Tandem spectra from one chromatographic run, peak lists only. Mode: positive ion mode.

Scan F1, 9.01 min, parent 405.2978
peaks <- data.frame(peak_mz = c(98.992, 106.990, 107.072, 120.089, 125.081, 136.093, 137.055, 146.101, 148.112, 165.124, 184.071, 189.012, 209.132, 213.173, 241.084, 264.280, 266.255, 271.045, 279.138, 289.164, 292.292, 359.178, 359.249, 360.924, 389.344, 403.231, 403.327, 405.298),
  height = c(42, 56, 47, 46, 54, 58, 54, 47, 59, 43, 50, 43, 52, 50, 50, 42, 58, 46, 62, 42, 45, 42, 41, 43, 45, 57, 43, 100))

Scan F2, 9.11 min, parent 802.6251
peaks <- data.frame(peak_mz = c(83.020, 91.049, 95.078, 113.143, 128.147, 183.211, 184.073, 185.075, 239.231, 249.131, 282.277, 341.304, 355.237, 369.272, 382.211, 386.298, 393.260, 393.300, 407.331, 435.305, 444.309, 447.348, 459.279, 522.549, 617.506, 659.599, 661.610, 662.633),
  height = c(5, 5, 5, 6, 5, 5, 100, 9, 5, 5, 7, 5, 5, 6, 5, 5, 5, 5, 6, 6, 5, 5, 6, 6, 5, 11, 21, 5))

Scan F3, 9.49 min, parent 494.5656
peaks <- data.frame(peak_mz = c(86.092, 95.081, 105.061, 124.104, 127.085, 127.112, 193.053, 194.159, 205.126, 218.138, 231.075, 242.290, 254.246, 266.284, 282.085, 282.325, 337.272, 346.168, 349.333, 351.238, 381.227, 413.394, 416.350, 427.353, 437.821, 452.508, 454.332, 494.565),
  height = c(5, 5, 4, 5, 6, 5, 5, 5, 6, 6, 6, 6, 4, 5, 5, 5, 5, 4, 4, 5, 4, 5, 5, 4, 6, 5, 4, 100))

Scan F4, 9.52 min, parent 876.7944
peaks <- data.frame(peak_mz = c(97.108, 155.067, 184.073, 268.001, 279.204, 284.001, 292.003, 386.323, 471.109, 498.312, 506.237, 510.549, 530.254, 539.302, 549.408, 560.403, 575.501, 576.505, 577.517, 578.271, 578.521, 579.525, 581.366, 602.524, 603.533, 605.528, 731.419, 809.591),
  height = c(11, 14, 33, 23, 12, 20, 11, 12, 24, 13, 12, 14, 14, 12, 12, 12, 21, 13, 100, 13, 41, 14, 14, 16, 54, 13, 11, 13))

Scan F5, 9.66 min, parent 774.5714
peaks <- data.frame(peak_mz = c(89.061, 97.099, 104.102, 113.021, 121.105, 155.020, 184.074, 265.248, 272.249, 282.286, 293.130, 294.213, 376.322, 379.206, 387.284, 394.287, 408.327, 419.312, 447.164, 477.324, 588.479, 617.525, 630.555, 631.494, 633.587, 634.615, 661.614, 756.561),
  height = c(8, 7, 7, 8, 8, 7, 100, 11, 7, 9, 7, 8, 7, 8, 8, 8, 7, 8, 8, 12, 8, 7, 15, 11, 8, 10, 11, 10))

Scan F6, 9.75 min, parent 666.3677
peaks <- data.frame(peak_mz = c(107.087, 121.013, 123.115, 153.091, 171.106, 193.041, 215.140, 223.054, 271.203, 272.207, 286.153, 286.308, 296.269, 335.178, 433.147, 486.251, 509.186, 510.186, 565.253, 566.252, 621.310, 621.622, 622.317, 623.319, 626.817, 663.346, 663.451, 664.530),
  height = c(15, 18, 18, 16, 20, 15, 17, 15, 24, 17, 15, 53, 16, 35, 23, 18, 43, 31, 53, 16, 100, 16, 42, 21, 15, 18, 24, 16))

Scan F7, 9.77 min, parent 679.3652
peaks <- data.frame(peak_mz = c(83.058, 213.155, 215.143, 216.143, 223.049, 241.196, 271.205, 272.208, 279.114, 297.127, 335.177, 336.184, 351.252, 375.192, 453.125, 483.574, 509.186, 510.191, 565.249, 565.365, 566.257, 605.645, 621.312, 621.371, 622.323, 643.299, 676.519, 677.432),
  height = c(14, 17, 19, 13, 45, 14, 26, 13, 54, 19, 41, 33, 13, 12, 25, 13, 99, 30, 60, 15, 42, 13, 100, 14, 25, 43, 21, 21))

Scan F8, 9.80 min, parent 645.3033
peaks <- data.frame(peak_mz = c(111.077, 136.066, 149.133, 175.129, 211.035, 233.136, 235.128, 236.193, 241.116, 263.145, 276.189, 296.944, 355.317, 375.170, 375.319, 376.171, 382.178, 452.211, 490.475, 546.792, 582.886, 626.535, 638.725, 643.294, 643.390, 643.432, 643.526, 645.310),
  height = c(3, 2, 2, 2, 2, 3, 4, 2, 3, 2, 2, 2, 2, 3, 3, 3, 2, 3, 2, 2, 2, 3, 3, 100, 3, 4, 5, 13))

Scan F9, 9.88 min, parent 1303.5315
peaks <- data.frame(peak_mz = c(68.967, 227.125, 237.161, 277.218, 425.293, 510.396, 515.407, 525.652, 565.246, 566.234, 578.532, 621.308, 622.307, 638.340, 643.294, 663.456, 670.320, 679.361, 680.365, 681.372, 682.640, 683.225, 684.485, 685.442, 686.229, 782.562, 885.049, 1303.539),
  height = c(9, 10, 11, 12, 10, 10, 11, 12, 11, 10, 10, 12, 13, 23, 9, 13, 9, 100, 20, 18, 13, 34, 12, 13, 10, 15, 11, 44))

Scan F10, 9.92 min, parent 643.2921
peaks <- data.frame(peak_mz = c(95.084, 145.048, 151.075, 216.178, 223.059, 224.055, 235.054, 241.201, 257.196, 264.273, 280.118, 293.169, 306.813, 335.171, 337.175, 340.292, 454.138, 509.187, 510.178, 511.187, 516.482, 566.247, 593.425, 614.346, 623.237, 623.322, 641.154, 643.293),
  height = c(5, 5, 5, 5, 6, 6, 5, 5, 5, 7, 8, 6, 6, 8, 6, 6, 7, 6, 13, 11, 6, 7, 5, 5, 5, 9, 5, 100))

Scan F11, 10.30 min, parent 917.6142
peaks <- data.frame(peak_mz = c(259.168, 307.712, 415.175, 447.342, 471.243, 471.302, 472.242, 527.299, 528.303, 563.233, 577.519, 581.241, 582.247, 583.367, 601.513, 604.534, 619.293, 637.305, 638.307, 657.373, 675.351, 693.367, 694.359, 694.394, 731.412, 733.439, 749.431, 914.759),
  height = c(19, 14, 42, 17, 100, 16, 31, 96, 33, 15, 17, 30, 15, 29, 15, 18, 17, 76, 33, 14, 22, 49, 15, 15, 35, 16, 30, 21))

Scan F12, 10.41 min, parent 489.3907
peaks <- data.frame(peak_mz = c(88.072, 95.084, 106.085, 111.094, 121.096, 124.087, 126.075, 147.112, 150.134, 157.012, 244.184, 254.279, 305.145, 317.274, 319.228, 354.017, 396.227, 423.354, 435.381, 443.387, 445.375, 448.355, 486.504, 487.168, 487.344, 487.400, 487.508, 489.392),
  height = c(30, 28, 27, 28, 26, 86, 36, 28, 32, 26, 27, 26, 32, 30, 28, 30, 26, 30, 33, 50, 27, 32, 31, 41, 37, 73, 37, 100))

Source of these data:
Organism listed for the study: Pseudomonas aeruginosa group
Acquired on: maXis
Setting: pH 5.5
Material: sputum culture in artificial CF medium
Project: WinCF pH Experiments
MassIVE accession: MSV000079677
